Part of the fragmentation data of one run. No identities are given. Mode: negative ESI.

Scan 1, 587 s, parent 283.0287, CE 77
59.014 = 1.000
72.889 = 0.020
78.959 = 0.150
135.945 = 0.030
157.036 = 0.093
159.015 = 0.039
200.955 = 0.080
201.026 = 0.900
202.027 = 0.024
216.110 = 0.023
217.069 = 0.020

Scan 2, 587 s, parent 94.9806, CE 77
59.967 = 0.027
75.962 = 0.022
76.970 = 1.000
94.981 = 0.780

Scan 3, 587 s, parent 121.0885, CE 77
59.014 = 0.019
63.005 = 0.016
94.030 = 0.023
121.089 = 1.000

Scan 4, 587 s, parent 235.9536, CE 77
61.988 = 1.000
121.041 = 0.025

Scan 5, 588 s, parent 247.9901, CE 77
54.893 = 0.046
61.988 = 1.000
166.983 = 0.050
241.838 = 0.044

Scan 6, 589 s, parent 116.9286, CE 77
59.014 = 0.028
73.030 = 0.016
99.926 = 0.298
116.929 = 1.000

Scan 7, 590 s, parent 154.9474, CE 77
59.014 = 0.498
76.970 = 0.217
78.959 = 0.011
94.981 = 0.030
154.947 = 1.000

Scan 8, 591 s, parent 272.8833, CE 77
76.970 = 0.030
99.926 = 0.351
116.929 = 1.000
154.947 = 0.024
177.903 = 0.025
254.872 = 0.042
272.883 = 0.150

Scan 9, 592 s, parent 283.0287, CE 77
59.014 = 1.000
69.021 = 0.021
78.959 = 0.192
115.030 = 0.020
135.945 = 0.044
157.036 = 0.070
159.015 = 0.030
200.944 = 0.030
200.955 = 0.069
201.026 = 0.836

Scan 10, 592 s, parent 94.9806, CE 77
59.967 = 0.033
76.970 = 1.000
94.981 = 0.729

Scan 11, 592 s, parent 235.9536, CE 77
59.014 = 0.020
61.988 = 1.000
121.041 = 0.026

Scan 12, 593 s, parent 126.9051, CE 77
41.999 = 0.045
44.998 = 0.066
59.014 = 0.048
83.050 = 0.014
126.905 = 1.000

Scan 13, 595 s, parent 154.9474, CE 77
59.014 = 0.486
76.970 = 0.191
94.981 = 0.033
154.947 = 1.000

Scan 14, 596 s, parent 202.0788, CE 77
59.014 = 1.000
63.896 = 0.053
65.963 = 0.053
137.941 = 0.063
159.034 = 0.061
191.057 = 0.054

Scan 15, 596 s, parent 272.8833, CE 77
76.970 = 0.023
99.926 = 0.353
116.929 = 1.000
154.948 = 0.027
254.872 = 0.040
272.883 = 0.160

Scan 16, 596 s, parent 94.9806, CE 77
75.962 = 0.033
76.970 = 1.000
94.981 = 0.712

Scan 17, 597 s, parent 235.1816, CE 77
61.988 = 1.000
76.970 = 0.023
78.959 = 0.082
121.041 = 0.139
154.948 = 0.026
156.944 = 0.079
174.955 = 0.027
179.119 = 0.044
216.911 = 0.163
235.182 = 0.588

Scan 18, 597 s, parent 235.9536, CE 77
61.988 = 1.000
121.041 = 0.075

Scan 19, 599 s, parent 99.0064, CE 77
41.999 = 0.031
55.019 = 0.027
59.014 = 1.000

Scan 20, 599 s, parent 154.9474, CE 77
59.014 = 0.685
76.970 = 0.198
78.959 = 0.101
94.981 = 0.037
96.970 = 0.017
154.947 = 1.000

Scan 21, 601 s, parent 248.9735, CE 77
68.023 = 0.346
76.970 = 0.415
113.967 = 0.360
196.995 = 1.000
207.139 = 0.330
247.277 = 0.329

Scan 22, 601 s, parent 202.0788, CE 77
59.014 = 1.000
61.988 = 0.173
96.096 = 0.119
130.019 = 0.130
137.941 = 0.330

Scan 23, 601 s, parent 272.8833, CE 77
76.970 = 0.026
99.926 = 0.396
116.929 = 1.000
154.947 = 0.029
176.906 = 0.023
177.903 = 0.024
194.917 = 0.025
236.861 = 0.021
254.872 = 0.031
272.884 = 0.158

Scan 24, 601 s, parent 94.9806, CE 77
59.967 = 0.025
76.970 = 1.000
94.981 = 0.786

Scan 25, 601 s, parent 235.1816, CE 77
61.988 = 1.000
78.959 = 0.194
121.041 = 0.155
156.944 = 0.066
174.955 = 0.022
179.119 = 0.033
216.912 = 0.105
235.182 = 0.527

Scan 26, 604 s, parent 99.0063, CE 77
59.014 = 1.000
85.963 = 0.025
99.009 = 0.029

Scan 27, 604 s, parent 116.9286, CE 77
59.014 = 0.039
73.029 = 0.016
99.926 = 0.342
116.929 = 1.000

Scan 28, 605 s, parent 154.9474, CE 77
59.014 = 0.853
76.970 = 0.225
78.959 = 0.167
94.981 = 0.031
96.970 = 0.023
154.947 = 1.000

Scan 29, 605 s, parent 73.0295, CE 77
44.998 = 0.021
73.030 = 1.000

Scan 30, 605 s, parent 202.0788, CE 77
52.065 = 0.283
59.014 = 1.000
59.956 = 0.314
102.072 = 0.357
111.098 = 0.342
137.941 = 0.524
159.065 = 0.293
172.992 = 0.263

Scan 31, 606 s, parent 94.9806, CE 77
59.967 = 0.022
75.962 = 0.029
76.970 = 1.000
94.981 = 0.697

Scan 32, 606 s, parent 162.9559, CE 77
61.988 = 0.029
70.932 = 0.029
87.023 = 0.036
109.942 = 0.229
118.993 = 0.719
132.864 = 0.031
135.945 = 1.000

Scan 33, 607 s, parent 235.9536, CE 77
61.988 = 1.000
121.041 = 0.032

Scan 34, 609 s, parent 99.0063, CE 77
42.003 = 0.033
59.014 = 1.000
83.884 = 0.030

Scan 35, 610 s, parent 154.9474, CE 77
59.014 = 1.000
76.970 = 0.258
78.959 = 0.140
94.981 = 0.022
154.947 = 0.974

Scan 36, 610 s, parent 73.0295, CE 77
44.998 = 0.022
73.030 = 1.000

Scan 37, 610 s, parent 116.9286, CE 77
55.011 = 0.014
59.014 = 0.040
99.926 = 0.320
111.063 = 0.013
116.929 = 1.000

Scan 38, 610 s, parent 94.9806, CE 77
75.962 = 0.033
76.970 = 1.000
94.981 = 0.862

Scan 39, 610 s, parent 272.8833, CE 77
76.970 = 0.029
99.926 = 0.384
116.929 = 1.000
154.947 = 0.034
176.906 = 0.021
177.903 = 0.031
254.871 = 0.032
272.883 = 0.155

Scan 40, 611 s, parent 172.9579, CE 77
76.970 = 0.259
94.981 = 0.025
154.947 = 1.000
172.958 = 0.104

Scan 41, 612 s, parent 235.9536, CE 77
61.988 = 1.000
121.041 = 0.032

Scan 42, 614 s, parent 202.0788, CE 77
45.912 = 0.372
71.920 = 0.454
107.893 = 0.472
137.941 = 1.000

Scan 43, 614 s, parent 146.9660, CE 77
45.994 = 0.031
61.988 = 1.000

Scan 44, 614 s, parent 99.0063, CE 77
40.793 = 0.055
41.107 = 0.045
43.702 = 0.049
46.173 = 0.050
59.014 = 1.000
59.861 = 0.049
60.189 = 0.047
61.126 = 0.043
62.495 = 0.046
62.796 = 0.052
64.706 = 0.045
65.100 = 0.044
66.700 = 0.062

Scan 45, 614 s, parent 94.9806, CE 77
75.962 = 0.040
76.970 = 1.000
94.981 = 0.891

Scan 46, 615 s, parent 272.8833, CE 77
76.970 = 0.027
99.926 = 0.419
116.929 = 1.000
154.947 = 0.032
177.903 = 0.022
254.872 = 0.036
272.883 = 0.174

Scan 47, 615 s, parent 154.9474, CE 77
59.014 = 1.000
76.970 = 0.151
78.959 = 0.084
154.947 = 0.680

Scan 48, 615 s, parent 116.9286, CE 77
56.925 = 0.013
59.014 = 0.019
74.938 = 0.016
99.926 = 0.288
116.929 = 1.000

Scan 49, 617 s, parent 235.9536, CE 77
61.988 = 1.000
121.041 = 0.027

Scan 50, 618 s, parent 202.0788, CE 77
70.912 = 0.490
87.907 = 0.445
116.028 = 0.466
137.941 = 1.000

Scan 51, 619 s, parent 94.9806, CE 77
75.962 = 0.045
76.970 = 1.000
94.981 = 0.951

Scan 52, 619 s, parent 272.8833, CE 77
76.970 = 0.025
99.926 = 0.335
116.929 = 1.000
154.948 = 0.029
177.903 = 0.021
236.862 = 0.020
254.872 = 0.034
272.883 = 0.152

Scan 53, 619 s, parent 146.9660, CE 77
45.993 = 0.033
61.988 = 1.000

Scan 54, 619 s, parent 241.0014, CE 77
59.014 = 0.581
62.052 = 0.466
64.031 = 0.533
76.970 = 0.519
100.032 = 0.547
220.098 = 0.610
241.002 = 1.000

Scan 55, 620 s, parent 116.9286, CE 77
59.014 = 0.015
59.890 = 0.012
65.938 = 0.011
77.110 = 0.014
99.926 = 0.353
116.929 = 1.000

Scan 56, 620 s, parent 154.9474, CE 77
59.014 = 1.000
76.970 = 0.179
78.959 = 0.051
154.947 = 0.624

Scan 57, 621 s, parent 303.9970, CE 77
61.988 = 1.000
78.959 = 0.052
168.921 = 0.048
169.014 = 0.036
224.852 = 0.039
232.892 = 0.039
240.005 = 0.050
286.917 = 0.050

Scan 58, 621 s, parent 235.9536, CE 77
61.988 = 1.000
121.041 = 0.043

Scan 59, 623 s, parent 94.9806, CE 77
75.962 = 0.037
76.970 = 1.000
94.981 = 0.895

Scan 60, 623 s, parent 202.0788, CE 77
47.015 = 0.429
89.071 = 0.380
115.918 = 0.381
137.941 = 1.000
158.068 = 0.422

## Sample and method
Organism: Mus musculus
Acquired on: Thermo orbitrap exploris 240
Preparation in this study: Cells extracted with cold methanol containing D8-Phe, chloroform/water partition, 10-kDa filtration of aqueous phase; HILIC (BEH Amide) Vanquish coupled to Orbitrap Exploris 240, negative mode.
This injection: treatment: 13C-labelled BCAA (Leu, Ile, Val) tracer; time: 6 h; material: differentiated brown adipocytes; genotype: MBC knockout; Cell
Project: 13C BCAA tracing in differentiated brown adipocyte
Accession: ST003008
